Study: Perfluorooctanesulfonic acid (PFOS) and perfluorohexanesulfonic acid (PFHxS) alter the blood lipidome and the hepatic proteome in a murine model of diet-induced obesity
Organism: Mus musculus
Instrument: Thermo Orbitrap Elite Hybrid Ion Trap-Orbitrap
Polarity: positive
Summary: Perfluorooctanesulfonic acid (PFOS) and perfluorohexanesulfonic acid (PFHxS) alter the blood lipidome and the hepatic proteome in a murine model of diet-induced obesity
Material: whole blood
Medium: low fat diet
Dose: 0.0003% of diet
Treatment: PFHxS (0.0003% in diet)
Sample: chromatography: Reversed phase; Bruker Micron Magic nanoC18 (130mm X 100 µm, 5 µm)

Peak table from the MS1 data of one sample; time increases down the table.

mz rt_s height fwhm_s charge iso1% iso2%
969.247 2474 7.9e2 54 - - -
787.109 2474 7.7e2 192 - - -
711.145 2474 7.7e2 20 - - -
492.034 2474 7.6e2 24 - - -
355.666 2474 6.7e2 16 - - -
798.215 2474 6.4e2 16 - - -
355.631 2474 6.3e2 16 - - -
757.026 2474 6.2e2 16 - - -
551.329 2474 6.1e2 14 - - -
409.115 2478 9.3e3 14 1 20 17
505.086 2478 8.3e3 60 1 35 26
639.627 2478 6.2e3 18 1 51 -
609.988 2478 1.8e3 66 - - -
460.987 2478 1.6e3 188 - - -
537.534 2478 1.6e3 22 1 53 -
354.714 2478 1.3e3 50 - - -
433.065 2478 1.3e3 160 - - -
370.355 2478 9.2e2 63 - - -
476.040 2478 9.0e2 24 - - -
517.049 2478 7.9e2 25 - - -
395.101 2478 7.5e2 21 - - -
523.133 2478 7.0e2 48 - - -
1005.222 2478 6.9e2 39 - - -
577.089 2478 6.4e2 42 - - -
360.062 2479 7.9e3 39 1 12 -
369.122 2479 6.8e3 18 1 21 -
439.203 2479 1.6e3 46 - - -
354.737 2479 1.3e3 78 - - -
355.381 2479 1.2e3 37 - - -
744.589 2479 8.3e2 20 - - -
535.006 2479 8.3e2 56 - - -
369.989 2479 8.0e2 41 - - -
355.525 2479 7.9e2 14 - - -
640.091 2479 7.4e2 26 - - -
395.408 2479 6.9e2 18 - - -
365.264 2479 6.4e2 13 - - -
354.604 2482 1.8e3 45 - - -
355.446 2482 1.3e3 64 - - -
714.090 2482 6.9e2 10 - - -
811.603 2482 6.2e2 18 - - -
473.024 2482 6.2e2 23 - - -
462.948 2485 3.4e3 202 - - -
355.459 2485 1.8e3 31 - - -
354.654 2485 1.4e3 14 - - -
453.140 2485 1.3e3 34 - - -
436.173 2485 1.2e3 13 - - -
354.729 2485 1.2e3 88 - - -
355.364 2485 1.1e3 66 3 60 -
1045.264 2485 8.7e2 16 - - -
631.565 2485 7.7e2 34 - - -
354.637 2487 2.5e3 8 - - -
355.398 2487 1.4e3 45 - - -
355.492 2487 1.3e3 22 - - -
354.661 2487 1.0e3 27 - - -
354.586 2487 8.1e2 37 - - -
374.102 2488 3.3e3 41 - - -
354.647 2488 2.0e3 10 - - -
354.565 2488 1.0e3 25 - - -
354.644 2491 1.5e3 50 - - -
355.393 2491 1.3e3 13 - - -
355.509 2491 1.1e3 33 - - -
354.620 2491 1.1e3 25 - - -
605.422 2491 8.8e2 34 - - -
376.095 2491 7.3e2 30 - - -
354.685 2492 1.8e3 27 - - -
355.418 2492 1.3e3 66 - - -
355.616 2492 1.2e3 29 - - -
384.951 2492 1.0e3 27 - - -
355.574 2492 8.6e2 18 - - -
354.528 2492 7.8e2 79 - - -
950.218 2492 6.5e2 21 - - -
355.332 2495 1.7e3 64 - - -
355.536 2495 1.4e3 14 3 96 -
354.708 2495 1.3e3 12 - - -
354.632 2495 1.2e3 41 - - -
355.541 2495 1.2e3 26 - - -
354.692 2495 1.1e3 25 - - -
354.673 2497 1.9e3 30 - - -
355.465 2497 1.8e3 29 - - -
355.646 2497 8.7e2 32 - - -
355.691 2497 7.8e2 71 - - -
469.117 2500 3.4e3 13 - - -
473.345 2500 2.1e3 13 - - -
517.370 2500 1.5e3 18 - - -
355.413 2500 1.3e3 27 - - -
729.140 2500 7.1e2 39 - - -
594.936 2500 6.0e2 29 - - -
593.156 2504 2.3e3 19 - - -
429.319 2504 2.1e3 13 - - -
385.293 2504 1.9e3 15 - - -
354.765 2504 1.3e3 176 - - -
354.794 2504 1.1e3 30 - - -
699.057 2504 8.4e2 27 - - -
354.518 2504 8.3e2 34 - - -
875.200 2504 8.2e2 31 - - -
652.145 2504 8.0e2 34 - - -
411.097 2508 1.0e3 25 - - -
370.121 2508 7.5e2 16 - - -
405.978 2508 6.1e2 46 - - -
640.072 2508 6.1e2 20 - - -
